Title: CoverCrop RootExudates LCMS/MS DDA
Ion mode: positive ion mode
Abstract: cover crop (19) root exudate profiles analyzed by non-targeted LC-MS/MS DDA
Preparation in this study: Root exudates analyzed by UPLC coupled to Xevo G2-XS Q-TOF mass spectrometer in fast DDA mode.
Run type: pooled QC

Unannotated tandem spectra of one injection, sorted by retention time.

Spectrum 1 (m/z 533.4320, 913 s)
Large, 33-100%: 125.0836,191.1020,237.9738,403.1943,423.2078,448.2256,523.2772

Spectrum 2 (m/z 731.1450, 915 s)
Large, 33-100%: 201.1343,331.2146,425.2568,473.9503,491.0078,503.2743,547.3380,620.4987,635.0409,656.4941,664.8661,685.5350,686.5751,699.7067,711.8075,715.1306,729.4654

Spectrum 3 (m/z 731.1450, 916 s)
Large, 33-100%: 611.0677,731.1453
Medium, 8-33%: 222.1000,648.6801
Small, 0-8%: 121.0997,175.1316,309.1900,384.0672,385.2202,551.4863,593.8654,598.3579,671.1910,703.8278

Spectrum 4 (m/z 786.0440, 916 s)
Large, 33-100%: 175.1260,301.1988,315.0853,372.0628,416.0334,446.7927,502.2125,557.4184,617.5719,645.5679,648.4270,704.9313,724.5032,729.6365,731.5048,759.8108,770.5272,786.0400

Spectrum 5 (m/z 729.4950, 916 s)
Large, 33-100%: 644.8346
Medium, 8-33%: 133.0880,175.0919,307.2134,392.3012,438.2877,467.7940,471.4370,488.3284,495.3251,496.8325,554.3858,573.5330,590.1635,644.0664,646.9959,670.4612,677.9682

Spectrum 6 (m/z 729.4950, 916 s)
Large, 33-100%: 239.1456,243.1329,305.1308,313.2700,362.9600,387.2214,408.7580,438.2825,443.0439,456.3367,505.1866,557.5391,564.3752,641.9092,647.9393,710.4915,716.9595,729.4967

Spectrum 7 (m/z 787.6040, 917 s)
Large, 33-100%: 787.5928
Medium, 8-33%: 173.1178,223.0992,343.0705,438.2752,446.8893,523.1975,685.4456,706.9846,710.9362,731.5850,746.6235,746.9483,759.5231,765.1620

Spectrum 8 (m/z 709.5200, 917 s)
Large, 33-100%: 709.5280
Medium, 8-33%: 311.2935,429.0683,641.4423,668.9808
Small, 0-8%: 89.0598,192.9401,323.2199,327.2067,336.2704,341.0775,387.2209,541.2203,552.3210,619.8771,620.4162,639.4435,668.4819

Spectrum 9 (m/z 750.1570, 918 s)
Large, 33-100%: 259.0904,420.9794,498.7619,510.9177,564.3263,612.3875,626.9484,649.0861,668.9830,722.4275,737.8197

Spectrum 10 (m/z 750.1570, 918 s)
Large, 33-100%: 750.1650
Small, 0-8%: 124.1194,173.1544,191.0624,283.2681,299.8812,370.3758,384.1075,386.2316,519.9479,534.0111,584.5058,663.4553,694.1144,701.8312,721.4564,737.0741,737.7957

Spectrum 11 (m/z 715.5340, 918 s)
Large, 33-100%: 715.5396
Medium, 8-33%: 227.1413,461.3770,571.1107
Small, 0-8%: 283.1484,324.3789,338.9924,348.3270,377.1440,429.3181,442.3386,444.9395,489.7303,625.5469,670.3085,670.5920,688.3734,701.9375

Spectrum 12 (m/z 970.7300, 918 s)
Large, 33-100%: 101.0598,177.1138,206.1394,341.3375,432.7650,483.9923,489.3023,578.8963,642.3043,644.3176,693.5360,718.5894,772.8802,795.5416,879.5109,925.9691

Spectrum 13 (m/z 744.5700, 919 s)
Large, 33-100%: 744.5686
Medium, 8-33%: 255.0625,468.7386,501.7952,603.4067,716.4614,718.7796
Small, 0-8%: 59.0470,115.0799,404.9534,453.2889,467.2970,556.5411,589.4478,660.5348,709.6898,715.4716,717.4548

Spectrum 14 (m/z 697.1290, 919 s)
Large, 33-100%: 436.0696,526.7042,624.7445,680.6207,697.1331
Medium, 8-33%: 119.0872,172.0647,262.2457,279.2549,280.2690,283.9886,426.4039,455.2818,472.3978,623.3742,632.6138,644.6171,684.7047

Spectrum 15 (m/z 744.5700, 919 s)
Large, 33-100%: 166.0895,462.0561,477.1477,543.4247,694.9333,702.7552,716.4606,717.4938,724.9456

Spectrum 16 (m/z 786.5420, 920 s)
Large, 33-100%: 786.5433
Medium, 8-33%: 64.9752,107.9704,407.2350
Small, 0-8%: 106.9629,269.2288,451.3078,560.3511,663.1531,668.2997,677.4197,753.5642,768.4594

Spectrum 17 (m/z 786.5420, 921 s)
Large, 33-100%: 786.5451
Medium, 8-33%: 500.3502,638.2758,704.9833,756.8249
Small, 0-8%: 125.0870,231.1061,294.2495,535.3602,619.0804,623.5768,643.4446,648.8926,680.5722,701.3889,705.6073,717.5749,740.5536

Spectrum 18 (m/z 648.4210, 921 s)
Large, 33-100%: 349.2081,425.0902,509.5682,559.5245,586.1378,606.1064
Medium, 8-33%: 313.3046,329.1328,389.9885,523.1999,613.9328

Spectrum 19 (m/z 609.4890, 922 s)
Large, 33-100%: 247.1300,265.8740,280.0138,281.0630,331.2058,339.1463,400.1620,413.2752,418.2543,442.7204,464.1031,488.3488,498.0126,570.3857,591.2263,592.2276,598.0250,599.0202

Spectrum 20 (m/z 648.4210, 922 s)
Large, 33-100%: 182.0879,229.0057,318.1042,320.0065,398.8990,415.1931,420.1323,420.2800,468.3055,485.3060,502.8707,578.2708,620.6467

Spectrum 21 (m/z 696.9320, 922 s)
Large, 33-100%: 268.0630,387.2192,458.2773,467.0878,471.0294,474.9057,600.6640,621.4066,629.1565,662.6127
Medium, 8-33%: 244.1613,329.2232,656.9262,657.4909,680.6187

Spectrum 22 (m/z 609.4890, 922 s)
Large, 33-100%: 216.9884,236.2553,282.2889,310.3100,353.3531,457.4759,485.2036,528.9686,551.3981,569.3925,583.3916

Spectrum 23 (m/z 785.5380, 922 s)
Large, 33-100%: 200.1514,731.4501,785.5273
Medium, 8-33%: 390.7305,395.2278,470.0367,593.8564,603.3461,616.2261,671.4363,682.9247,712.4810,731.2497,737.5548,766.2249

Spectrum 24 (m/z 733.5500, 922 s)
Large, 33-100%: 733.5576
Medium, 8-33%: 214.1411,361.9825,397.9114
Small, 0-8%: 192.9515,212.0912,243.9344,265.2281,284.3080,393.2907,411.2607,435.9960,437.8713,687.4786,693.5280

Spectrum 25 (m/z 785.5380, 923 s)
Large, 33-100%: 785.5431
Medium, 8-33%: 120.0110
Small, 0-8%: 115.0756,140.0202,347.8391,687.3485,696.2905,721.9277,756.1598

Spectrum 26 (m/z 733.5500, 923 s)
Large, 33-100%: 733.5560
Medium, 8-33%: 211.1077
Small, 0-8%: 211.0932,227.1338,237.2258,251.1334,327.9987,354.3492,394.0760,418.1395,528.8456,580.3842,606.5217,678.4019,686.4517,714.4359

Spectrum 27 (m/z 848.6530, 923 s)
Large, 33-100%: 438.1416,549.3534,648.0813,649.7508,736.1475,808.9053,821.5137

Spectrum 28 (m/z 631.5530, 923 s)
Large, 33-100%: 241.2469,348.2130,371.1192,420.9576,475.2944,537.6738,550.9563,589.6165

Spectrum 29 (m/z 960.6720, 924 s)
Large, 33-100%: 960.6642
Small, 0-8%: 301.0799,347.2442,626.3918,631.4194,658.5854,680.8084,716.4810,721.7834,728.9767,755.4570,780.5344,830.2186,897.7120,900.6846,914.7817,932.1179

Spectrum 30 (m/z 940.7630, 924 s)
Large, 33-100%: 940.7697
Small, 0-8%: 338.2744,609.9244,642.4288,648.4175,712.0495,753.9010,797.3138,857.9449,872.0862,899.6572,918.9224,923.1497

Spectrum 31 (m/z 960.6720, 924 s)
Large, 33-100%: 960.6676
Small, 0-8%: 267.0312,562.3547,624.7814,629.2988,690.8770,702.0601,725.1171,768.2610,771.5282,790.8052,838.0956,842.5150,857.9628,874.5851,897.3263,914.0603

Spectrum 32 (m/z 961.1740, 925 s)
Large, 33-100%: 961.1652
Small, 0-8%: 289.1789,500.6041,524.3613,540.2119,549.7365,601.5944,602.6949,662.8011,707.2778,765.4233,774.7123,790.8893,810.4550,877.8547

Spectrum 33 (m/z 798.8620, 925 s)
Large, 33-100%: 798.8549
Medium, 8-33%: 305.8583,555.4339,651.6143,688.9256,694.3528,736.6385,765.2513,782.6733
Small, 0-8%: 157.1050,431.3015,447.2870,496.7924,592.3565,609.2408,770.1875

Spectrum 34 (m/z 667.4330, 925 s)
Large, 33-100%: 667.4404
Medium, 8-33%: 117.9567,268.9612,309.2929,311.2968,362.3537,396.3672,427.4000,467.0652,528.0684,555.3441,634.4236,650.6302

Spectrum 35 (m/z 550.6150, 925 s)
Large, 33-100%: 217.0479,219.0600,279.1252,287.1516,421.2365,451.2694,505.2651

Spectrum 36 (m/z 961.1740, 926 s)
Large, 33-100%: 961.1612
Small, 0-8%: 185.0601,204.0014,429.0720,698.4770,705.4650,711.4734,713.1832,735.3091,786.4303,835.8994,876.5477,919.7072

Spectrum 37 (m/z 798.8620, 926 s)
Large, 33-100%: 175.1260,370.3076,387.2389,390.2906,459.1165,459.2634,540.8606,718.6984,758.8346,798.8687

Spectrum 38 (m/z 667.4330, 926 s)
Large, 33-100%: 582.5043,667.4311
Medium, 8-33%: 107.9702,112.8983,164.9187,283.2599,329.2458,365.0605,405.9443,414.1362,434.1128,564.5396,595.2874,609.5848,650.0716

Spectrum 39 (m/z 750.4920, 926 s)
Large, 33-100%: 750.5012
Small, 0-8%: 227.2012,312.3028,355.9947,390.1178,393.0576,404.1824,431.2896,524.4871,540.8969,577.4870,647.2724,665.5361,669.1398,709.5385,714.9673

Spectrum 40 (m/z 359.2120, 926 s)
Large, 33-100%: 116.9928,145.9934,155.0397,159.0087,185.0928,187.0143,230.1178,231.0818,260.1055,275.1440,319.0516

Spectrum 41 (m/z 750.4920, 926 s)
Large, 33-100%: 750.4996
Small, 0-8%: 170.1920,210.1200,253.0069,255.2192,340.8593,459.3912,470.1854,472.3833,495.3494,512.9230,618.9787,646.8563,655.3421,663.4844,679.4619,689.5752,722.4880

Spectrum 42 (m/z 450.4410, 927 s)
Large, 33-100%: 368.3885
Medium, 8-33%: 151.0340,369.3936
Small, 0-8%: 230.1178,257.2542,349.1997

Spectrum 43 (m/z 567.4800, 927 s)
Large, 33-100%: 304.1048,311.3192,337.2804,444.8073,477.3648,486.0961,550.5544

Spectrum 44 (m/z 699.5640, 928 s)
Large, 33-100%: 699.5691
Medium, 8-33%: 653.4081,658.9482
Small, 0-8%: 234.1745,423.1814,457.1385,682.6135

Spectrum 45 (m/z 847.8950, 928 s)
Large, 33-100%: 648.4672,847.9004
Medium, 8-33%: 249.2513,429.2645,512.2640,621.4287,643.4005,643.5362,679.1434,685.6432,689.4841,747.9866,785.6482,806.9713

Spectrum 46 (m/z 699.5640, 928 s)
Large, 33-100%: 699.5665
Small, 0-8%: 162.1161,439.3362,628.8915,660.4302

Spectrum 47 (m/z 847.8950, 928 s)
Large, 33-100%: 152.1532,503.3332,530.0895,766.9565,769.5052,797.0095,812.6196,845.5449

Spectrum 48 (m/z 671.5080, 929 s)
Large, 33-100%: 87.0441,240.2381,249.1910,253.2873,280.9840,345.0549,347.0655,413.1251,417.7790,434.2372,441.2715,505.7514,535.2390,630.2562,636.5780,648.4439,650.1148

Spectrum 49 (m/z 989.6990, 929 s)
Large, 33-100%: 198.1213,447.0762,464.9565,782.5602,963.9813,989.7138
Medium, 8-33%: 231.0685,337.8742,575.7006

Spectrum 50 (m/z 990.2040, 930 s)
Large, 33-100%: 990.1906
Medium, 8-33%: 761.9152,924.0532
Small, 0-8%: 155.1050,327.2323,337.1687,337.8766,622.1262,624.2423,755.5352,776.8664,904.9516,928.8195,948.9752

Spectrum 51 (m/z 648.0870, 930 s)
Large, 33-100%: 104.1102,121.1081,133.0816,391.2914,516.0531,519.1205,552.3290,607.4020,608.3896,621.0014,629.9317
Medium, 8-33%: 277.9249,358.1577,495.2369,496.2636,551.3237,551.3470,607.3835

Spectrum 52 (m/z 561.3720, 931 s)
Large, 33-100%: 89.0574,195.1234,200.2452,273.1545,319.1518,349.3160,401.0044,439.8021,445.2872,494.2018,520.3974,521.4411,533.2836

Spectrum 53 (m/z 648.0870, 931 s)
Large, 33-100%: 551.3239,607.3808,607.4035
Medium, 8-33%: 144.0760,301.1092,316.3103,464.6555,485.5156,495.2630,555.2511,604.3611,608.3669,608.9233,613.5641,619.4541

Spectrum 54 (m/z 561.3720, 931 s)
Large, 33-100%: 89.0606,205.0887,323.0180,335.0194,431.0434

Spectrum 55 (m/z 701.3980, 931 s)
Large, 33-100%: 701.4081
Medium, 8-33%: 123.9436
Small, 0-8%: 122.9492,133.0788,243.9357,249.8978,277.9153,288.9785,347.1828,387.2227,411.1841,489.4202,512.8841,513.4074,609.9901,663.5908,673.3326

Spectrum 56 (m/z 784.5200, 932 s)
Large, 33-100%: 784.5158
Medium, 8-33%: 124.0839,171.1095,197.2311
Small, 0-8%: 116.1131,122.0981,124.0927,233.9710,248.0629,309.2199,441.3039,585.9205,709.4651,739.4728

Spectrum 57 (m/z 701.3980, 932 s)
Large, 33-100%: 183.2117,196.0355,255.1757,277.1456,355.2339,420.8484,423.3095,437.3372,450.1066,465.2424,526.4054,555.4370,556.0682,565.5141,614.9843,617.4198,663.4342,665.4306

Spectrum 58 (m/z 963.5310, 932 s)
Large, 33-100%: 301.0749,685.4327,686.4386
Medium, 8-33%: 302.0861,545.4596
Small, 0-8%: 224.1002,301.0952,310.2088,463.3065,579.7670,600.3407,645.8759,673.0770,685.4753,686.4684,701.1560,877.6599,963.5271

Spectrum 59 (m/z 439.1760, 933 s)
Large, 33-100%: 327.0812
Medium, 8-33%: 328.0813,383.1375,383.1569
Small, 0-8%: 133.0840,225.0395,255.0221,321.1918,371.1512,383.1184,384.1610

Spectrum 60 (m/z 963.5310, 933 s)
Large, 33-100%: 301.0766,685.4318
Medium, 8-33%: 301.0938,686.4286,686.4597
Small, 0-8%: 281.0466,301.1636,302.0751,313.0645,470.1387,658.8392,666.8401,672.2492,687.4546,963.5166

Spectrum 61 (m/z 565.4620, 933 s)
Large, 33-100%: 281.1405,309.3290,315.1300,321.0456,441.8042,442.8043
Medium, 8-33%: 229.1939

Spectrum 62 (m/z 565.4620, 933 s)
Large, 33-100%: 81.9326,125.0599,242.0444,249.0994,299.2982,354.9467,383.1718,387.1082,425.1732,439.4920,525.3309,558.0394

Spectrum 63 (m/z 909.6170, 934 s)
Large, 33-100%: 247.1676
Medium, 8-33%: 124.0885,909.6246
Small, 0-8%: 124.0767,132.9880,243.1503,244.9778,249.1598,481.9756,535.2374,547.1506,825.6658,827.9761,877.1270,882.2570

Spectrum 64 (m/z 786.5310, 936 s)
Large, 33-100%: 124.0879,663.4497
Medium, 8-33%: 607.3825,664.4474,786.5229
Small, 0-8%: 125.0734,126.1353,219.1081,400.9717,529.3618,533.3301,552.3217,552.3438,577.2638,598.4937,607.3978,664.4893,702.3914

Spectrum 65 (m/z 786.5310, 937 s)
Large, 33-100%: 124.0870,124.0931
Medium, 8-33%: 607.3953,663.4627,664.4963
Small, 0-8%: 125.0716,125.0891,372.9691,551.3269,552.3291,557.8242,608.3867,608.4132,664.4374,664.4639,786.5280

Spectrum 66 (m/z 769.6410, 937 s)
Large, 33-100%: 107.0161,186.1255,190.0567,260.9344,272.1984,323.1225,533.3464,570.0439,619.8979,637.3360,663.4457,665.5879,685.3517,685.4223,685.4465,686.4302,687.4442,748.5270

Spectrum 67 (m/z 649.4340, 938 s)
Large, 33-100%: 413.8950,495.2649,495.2801,496.2652,496.2819,548.8904,552.3139,552.3385,608.3926,609.3964,609.5067
Medium, 8-33%: 568.9951,621.4005,622.3048

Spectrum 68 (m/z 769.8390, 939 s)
Large, 33-100%: 769.8497
Medium, 8-33%: 437.2743,732.7206
Small, 0-8%: 175.1296,312.2941,466.9237,564.4235,590.3662,625.4037,668.1091,717.5361,738.5110,767.8665

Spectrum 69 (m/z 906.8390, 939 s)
Large, 33-100%: 906.8325
Medium, 8-33%: 618.3909,898.1226
Small, 0-8%: 189.1496,355.0623,379.1543,430.0850,462.6641,565.3301,653.2423,663.6934,862.4686,878.6082

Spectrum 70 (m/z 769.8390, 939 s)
Large, 33-100%: 769.8489
Small, 0-8%: 64.9258,229.1381,312.2643,391.0011,525.5325,601.7952,610.0060,686.4561,725.4142,738.4912

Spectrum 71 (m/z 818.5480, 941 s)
Large, 33-100%: 818.5519
Medium, 8-33%: 402.9803
Small, 0-8%: 221.0779,265.1603,267.1195,346.9037,371.1034,377.2282,401.2475,426.2443,438.2567,512.8697,546.7208,563.0765,591.0245,661.4724,745.4830,777.9758

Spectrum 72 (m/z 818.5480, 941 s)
Large, 33-100%: 818.5405
Medium, 8-33%: 325.1366,592.9300,773.6202,778.9517
Small, 0-8%: 221.0855,241.0772,341.0248,355.0596,461.3565,548.4136,564.0941,575.4536,633.4705,661.4500,697.6337,719.8636,801.5571

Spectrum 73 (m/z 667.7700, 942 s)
Large, 33-100%: 198.9714,321.0263,323.1173,370.2543,370.3794,411.1451,468.1783,499.0532,506.1825,532.2314,575.3821,579.3766,594.4880,614.5851,622.3195,650.6339,651.6286,660.9248

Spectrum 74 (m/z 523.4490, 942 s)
Large, 33-100%: 123.9358,150.9745,189.0567,217.0474,244.9905,269.1783,287.1592,297.2393,302.9789,303.9970,391.2359,397.1753,433.2368,439.0185,502.7214
Medium, 8-33%: 365.1894,388.0170,505.5071
